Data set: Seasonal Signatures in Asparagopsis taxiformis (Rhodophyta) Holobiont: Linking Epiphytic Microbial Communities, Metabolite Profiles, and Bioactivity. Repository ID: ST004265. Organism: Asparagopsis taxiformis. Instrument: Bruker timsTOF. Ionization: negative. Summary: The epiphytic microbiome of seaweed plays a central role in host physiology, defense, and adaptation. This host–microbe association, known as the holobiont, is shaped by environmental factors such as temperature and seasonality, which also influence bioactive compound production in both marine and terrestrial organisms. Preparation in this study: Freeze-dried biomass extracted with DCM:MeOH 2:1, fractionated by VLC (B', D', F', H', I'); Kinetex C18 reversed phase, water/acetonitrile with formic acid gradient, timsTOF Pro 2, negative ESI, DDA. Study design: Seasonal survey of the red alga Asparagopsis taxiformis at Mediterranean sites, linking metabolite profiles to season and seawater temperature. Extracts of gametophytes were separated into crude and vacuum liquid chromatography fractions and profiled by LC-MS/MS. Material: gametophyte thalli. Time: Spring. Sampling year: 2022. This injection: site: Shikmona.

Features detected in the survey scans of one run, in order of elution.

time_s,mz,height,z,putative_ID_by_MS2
29,140.8727,6.9e4,-,
29,228.8978,6.9e4,-,
29,381.0060,6.3e4,1,
29,280.9793,5.7e4,-,
29,206.9947,5.7e4,-,
29,645.0791,5.2e4,1,
29,691.0268,4.5e4,1,
29,152.0389,4.3e4,-,
29,196.8340,4.2e4,-,
29,220.8787,4.0e4,-,
29,240.7839,3.9e4,-,
29,415.0226,3.7e4,-,
29,242.9255,3.5e4,-,
29,417.0205,3.4e4,-,
29,218.8806,3.3e4,-,
29,174.9314,3.3e4,-,
29,244.9235,3.3e4,-,
29,166.0182,3.2e4,-,
29,450.9342,3.1e4,-,
29,200.9729,3.1e4,-,
29,601.1294,3.0e4,-,
29,163.8965,2.9e4,-,
29,184.9473,2.9e4,-,
29,159.0302,2.9e4,-,
29,165.8948,2.9e4,-,
29,351.0232,2.6e4,-,
29,395.1175,2.5e4,-,
29,242.7815,2.5e4,-,
29,286.8565,2.5e4,-,
29,494.8841,2.4e4,-,
29,689.0284,2.3e4,-,
29,194.8364,2.3e4,-,
29,603.1268,2.1e4,-,
29,448.9365,2.1e4,-,
29,176.9284,2.1e4,-,
29,254.7929,2.0e4,-,
29,278.8376,1.9e4,-,
29,284.8588,1.9e4,-,
29,198.8314,1.9e4,-,
29,264.9535,1.9e4,-,
29,238.7861,1.8e4,-,
29,429.0316,1.7e4,-,
29,240.9090,1.7e4,-,
29,277.0063,1.6e4,-,
29,344.8158,1.6e4,-,
29,474.9780,1.6e4,-,
29,110.9759,1.6e4,-,
29,452.9314,1.5e4,-,
29,299.0990,1.5e4,-,
29,472.9798,1.5e4,-,
29,152.8839,1.5e4,-,
29,496.8812,1.5e4,-,
29,119.9472,1.5e4,-,
29,330.8061,1.4e4,-,
29,324.9286,1.4e4,-,
29,388.7646,1.4e4,-,
29,406.9843,1.4e4,-,
29,404.9872,1.3e4,-,
29,227.9139,1.3e4,-,
29,181.9664,1.2e4,-,
29,225.9158,1.2e4,-,
29,284.7337,1.2e4,-,
29,276.8396,1.2e4,-,
29,242.9063,1.1e4,-,
29,431.0281,1.1e4,-,
29,492.8857,1.0e4,-,
29,469.0308,9.8e3,-,
29,508.8923,9.6e3,-,
29,390.7623,9.3e3,-,
29,209.9692,8.9e3,-,
29,310.9009,8.9e3,-,
29,324.7843,8.9e3,-,
29,308.9034,8.6e3,-,
29,143.9917,8.6e3,-,
29,406.9315,8.3e3,-,
29,280.8353,8.2e3,-,
29,146.9067,7.9e3,-,
29,243.0991,7.7e3,-,
29,540.8319,7.5e3,-,
29,332.8042,6.9e3,-,
29,103.0039,6.9e3,-,
29,288.8540,6.8e3,-,
29,538.8332,6.7e3,-,
29,148.9045,6.4e3,-,
29,705.0346,6.3e3,-,
29,168.0336,6.3e3,-,
29,253.9474,6.0e3,-,
29,128.0354,5.7e3,-,
29,271.9890,5.7e3,-,
29,330.9317,5.6e3,-,
29,255.9450,5.3e3,-,
29,453.0038,5.1e3,-,
29,551.0340,5.0e3,-,
29,476.9760,4.6e3,-,
29,598.9155,4.4e3,-,
29,584.9064,4.2e3,-,
29,235.0827,4.0e3,-,
29,474.9077,3.7e3,-,
31,172.8432,8.7e5,-,
31,216.8332,4.3e5,-,
31,170.8452,4.3e5,-,
31,174.8411,4.2e5,-,
31,218.8314,4.2e5,-,
31,214.8353,2.3e5,-,
31,220.8295,2.0e5,-,
31,262.8218,1.2e5,-,
31,264.8198,1.2e5,-,
31,507.1939,8.0e4,1,C18H35O16-
31,124.0076,7.9e4,-,
31,266.8182,7.4e4,-,
31,128.8934,7.3e4,-,
31,470.9336,4.8e4,-,
31,310.8078,4.0e4,-,
31,106.9810,2.9e4,-,
31,468.9362,2.3e4,-,
31,472.9312,2.3e4,-,
31,228.8332,2.3e4,-,
31,518.9222,2.1e4,-,
31,516.9230,1.9e4,-,
31,318.7415,1.8e4,-,
31,228.8137,1.8e4,-,
31,130.8905,1.7e4,-,
31,565.1508,1.7e4,-,
31,230.8115,1.7e4,-,
31,320.7395,1.7e4,-,
31,138.0233,1.6e4,-,
31,121.0297,1.5e4,-,
31,589.1963,1.5e4,-,
31,274.7920,1.4e4,-,
31,298.8368,1.3e4,-,
31,611.0980,1.1e4,-,
31,609.0999,1.1e4,-,
31,130.0876,1.1e4,-,
31,587.1209,9.8e3,-,
31,589.1188,9.7e3,-,
31,379.0917,9.6e3,-,
31,316.0895,8.7e3,-,
31,540.9563,8.3e3,-,
31,567.1480,7.8e3,-,
31,671.2001,6.9e3,-,
31,122.9759,6.7e3,-,
31,538.9583,6.2e3,-,
31,267.0742,5.6e3,-,
31,647.1549,4.8e3,-,
31,497.0065,4.2e3,-,
31,143.0353,3.4e3,-,
31,154.0183,3.2e3,-,
32,311.0518,2.8e4,1,
32,355.0010,1.8e4,-,
32,356.9992,1.8e4,-,
32,319.8394,1.7e4,-,
32,499.0916,1.5e4,1,
32,222.9288,9.1e3,-,
32,414.9501,8.1e3,-,
32,198.8848,7.8e3,-,
32,152.9374,7.8e3,-,
32,401.0730,7.7e3,-,
32,196.8872,7.4e3,-,
32,581.0975,6.8e3,-,
32,438.9921,6.7e3,-,
32,436.9940,5.8e3,-,
32,258.9845,5.7e3,-,
32,395.0422,5.4e3,-,
32,154.9344,5.0e3,-,
32,518.9970,4.2e3,-,
32,365.0321,4.1e3,-,
32,118.9116,3.0e3,-,
34,335.0848,6.1e4,1,
34,417.0882,3.2e4,1,
34,176.9815,2.6e4,-,
34,283.0293,2.1e4,-,
34,192.9588,2.0e4,-,
34,299.0069,1.8e4,-,
34,238.9064,1.1e4,-,
34,236.9084,1.1e4,-,
34,178.9784,9.1e3,-,
34,220.9303,7.7e3,-,
34,477.0983,6.7e3,-,
36,201.0258,2.8e5,1,
36,159.0151,2.1e4,1,
36,143.0206,8.3e3,-,
36,351.0619,8.3e3,-,
36,411.0828,7.9e3,-,
36,493.0759,7.2e3,-,
36,433.0638,6.7e3,-,
36,275.0750,6.3e3,-,
36,403.0716,3.8e3,-,
38,217.0034,2.7e5,1,
38,174.9926,4.2e4,-,
38,359.0152,2.8e4,1,
38,343.0378,2.2e4,1,
38,187.0100,1.7e4,1,
38,157.0358,1.7e4,1,
38,202.9878,1.7e4,-,
38,374.9928,1.1e4,-,
38,317.0045,9.6e3,-,
38,301.0272,8.4e3,1,
38,132.9822,6.1e3,-,
38,220.9964,5.5e3,-,
38,344.9995,4.0e3,-,
38,329.0216,3.9e3,-,
38,160.9770,3.0e3,-,
38,236.9926,3.0e3,-,
40,173.0135,7.4e3,-,
40,332.9821,4.7e3,-,
251,288.8875,3.5e3,-,
258,420.1879,3.5e3,-,
264,222.9151,6.4e3,-,
268,194.9061,1.2e4,-,
277,394.8513,4.6e3,-,
286,242.1763,8.7e3,-,
298,236.0963,1.4e4,1,
302,181.1345,1.7e5,1,
310,299.0448,3.0e3,-,
320,261.0599,4.7e3,-,
323,239.0779,2.7e4,1,
323,221.0674,4.6e3,-,
325,418.1998,1.3e5,1,
325,440.1819,8.5e3,-,
325,480.1746,3.4e3,-,
326,157.1236,1.0e4,-,
329,293.1760,1.2e5,1,
329,236.1055,4.2e4,1,
329,221.1546,2.7e4,1,
329,220.1470,1.3e4,-,
329,315.1579,8.0e3,-,
329,355.1500,4.1e3,-,
329,393.1011,3.2e3,-,
329,461.1138,2.9e3,-,
333,309.1710,8.1e3,1,
334,277.1812,2.2e4,1,
344,100.9857,4.8e3,-,
345,328.8800,5.6e3,-,
349,219.1392,1.4e4,-,
358,140.9782,4.4e3,-,
360,144.9755,4.3e3,-,
362,171.1391,4.0e3,-,
363,334.8966,1.3e4,-,
363,255.1604,3.6e3,-,
366,209.1550,4.0e3,-,
367,211.1705,4.5e3,-,
369,277.1813,3.4e5,1,
369,299.1633,4.8e3,-,
369,377.1067,3.9e3,-,
373,204.9134,3.3e3,-,
374,206.1552,5.1e3,-,
376,116.9286,5.5e4,-,
376,235.1214,3.3e4,1,
376,221.1547,1.9e4,1,
376,292.1919,1.4e4,1,
376,220.1468,3.2e3,-,
376,352.2134,3.1e3,-,
376,506.8328,3.1e3,-,
376,244.9061,2.9e3,-,
378,117.9287,6.8e3,-,
378,162.9602,3.7e3,-,
379,259.1917,1.1e4,-,
379,312.9145,7.4e3,-,
380,400.8683,1.0e4,-,
380,223.0285,8.5e3,-,
380,239.0598,3.9e3,-,
381,244.8750,2.9e3,-,
383,206.9501,1.2e4,-,
384,188.9395,2.3e4,-,
384,228.9321,1.4e4,-,
384,122.9677,8.0e3,-,
384,350.8705,3.4e3,-,
386,310.8780,3.0e3,-,
387,440.8605,4.5e3,-,
388,416.8423,3.1e3,-,
390,294.9041,1.0e4,-,
398,527.2540,9.5e3,1,
398,265.1086,8.4e3,-,
398,771.3392,8.1e3,1,
398,421.1426,3.8e3,-,
399,445.1870,1.9e4,1,
399,544.9672,7.9e3,-,
399,145.0507,4.9e3,-,
399,385.1659,4.6e3,-,
401,265.1481,3.0e4,1,
401,297.1532,2.3e4,1,
406,409.2265,2.9e4,1,
406,291.2003,1.1e4,1,
406,553.2692,1.0e4,1,
407,263.1330,4.3e3,-,
410,269.1332,2.2e4,2,
410,395.2441,1.1e4,1,
410,561.2541,4.9e3,-,
410,269.2128,4.0e3,-,
413,594.9641,5.7e3,-,
413,355.2499,3.4e3,-,
416,311.1690,7.3e4,1,
416,270.1409,5.3e4,2,
416,351.1615,4.0e3,-,
416,457.1258,3.9e3,-,
416,603.2624,3.1e3,-,
417,563.2695,1.0e4,1,
417,541.2875,6.6e3,1,
417,271.1402,6.6e3,-,
419,309.1744,9.5e3,-,
421,305.2161,5.8e3,-,
421,274.1819,3.9e3,-,
422,199.1706,2.3e4,1,
422,705.2122,5.5e3,-,
422,659.2709,4.8e3,-,
422,745.2048,3.0e3,-,
424,599.2489,1.8e4,1,
424,639.2418,1.0e4,1,
425,555.2852,2.4e5,1,
425,577.2683,3.3e4,1,
425,287.2232,1.5e4,1,
425,481.2578,1.0e4,1,
425,637.2881,4.2e3,-,
425,297.2439,4.0e3,-,
427,277.1489,2.1e5,2,
427,278.1488,2.6e4,2,
427,483.2732,2.3e4,1,LPG 16:0; C22H45O9P [M-H]-
427,617.2781,7.1e3,-,
427,353.2012,7.0e3,-,
427,683.2480,3.4e3,-,
430,312.2548,7.5e3,-,
431,325.1848,6.1e4,1,
432,285.1564,2.0e4,2,
432,397.2268,4.2e3,-,
434,284.1568,1.5e5,2,
434,591.3012,1.9e4,1,
434,569.3191,1.8e4,1,
434,293.1785,1.2e4,1,
434,631.2942,6.4e3,-,
434,362.2373,5.0e3,-,
434,697.2654,3.2e3,-,
435,421.2268,7.7e4,1,
435,283.2283,6.1e3,-,
435,443.2086,3.4e3,-,
436,295.2283,4.4e3,-,
438,319.2307,3.1e3,-,
439,299.2597,3.2e3,-,
444,225.1861,3.7e3,-,
445,379.1926,3.4e3,-,
447,339.2004,5.4e4,1,
448,291.1643,5.3e3,-,
450,653.3011,5.0e3,-,
451,653.3756,3.0e4,1,
451,713.3970,1.9e4,1,
451,675.3576,1.0e4,1,
451,515.4064,6.0e3,1,
451,697.3386,5.4e3,-,
451,213.1862,4.3e3,-,
452,337.2056,6.5e3,-,
454,583.3159,4.3e3,1,
456,719.3684,7.8e3,1,
459,297.2439,4.5e4,1,C18H33O3-
459,449.2945,3.9e3,-,
460,473.2828,1.7e4,1,
460,381.2317,4.6e3,-,
462,554.3472,4.4e3,-,
464,459.3117,5.5e3,-,
464,340.2859,3.7e3,-,
464,425.2586,3.2e3,-,
465,299.2021,2.2e4,1,
467,321.2115,5.6e3,-,
469,357.2538,3.1e3,-,
469,263.1652,3.0e3,-,
472,233.1550,1.2e4,-,
472,239.2022,8.3e3,-,
474,255.2333,5.5e4,1,
479,227.2019,1.3e5,1,
482,277.2178,4.4e3,-,
485,419.2568,4.0e3,-,
486,250.1451,3.3e3,-,
488,327.2908,4.5e3,-,
490,871.4874,3.2e3,1,
491,449.2222,7.6e3,2,
494,431.3017,3.0e3,-,
495,666.0599,4.7e3,-,
496,205.1599,2.1e5,1,
496,669.4739,4.4e3,1,
499,281.2490,1.5e4,1,
499,833.5414,3.0e3,1,
500,253.2177,1.6e5,1,
500,491.3415,2.9e4,1,
502,291.1969,2.6e4,1,
503,686.5132,4.8e3,1,
505,433.2996,5.0e3,1,
505,456.2301,3.8e3,-,
506,303.2335,4.5e3,-,
506,650.5367,4.2e3,-,
507,429.2473,4.8e3,-,
508,241.2175,1.4e5,1,
509,783.5263,3.3e3,-,
512,279.2331,7.9e4,1,
512,353.3062,3.6e4,1,
512,301.2173,6.8e3,1,
514,525.3435,4.9e3,1,
514,433.3320,3.2e3,-,
516,343.2678,3.4e3,-,
517,271.2282,5.8e3,-,
518,465.2242,3.1e3,-,
519,779.4619,4.7e3,1,
521,439.3066,1.7e4,1,
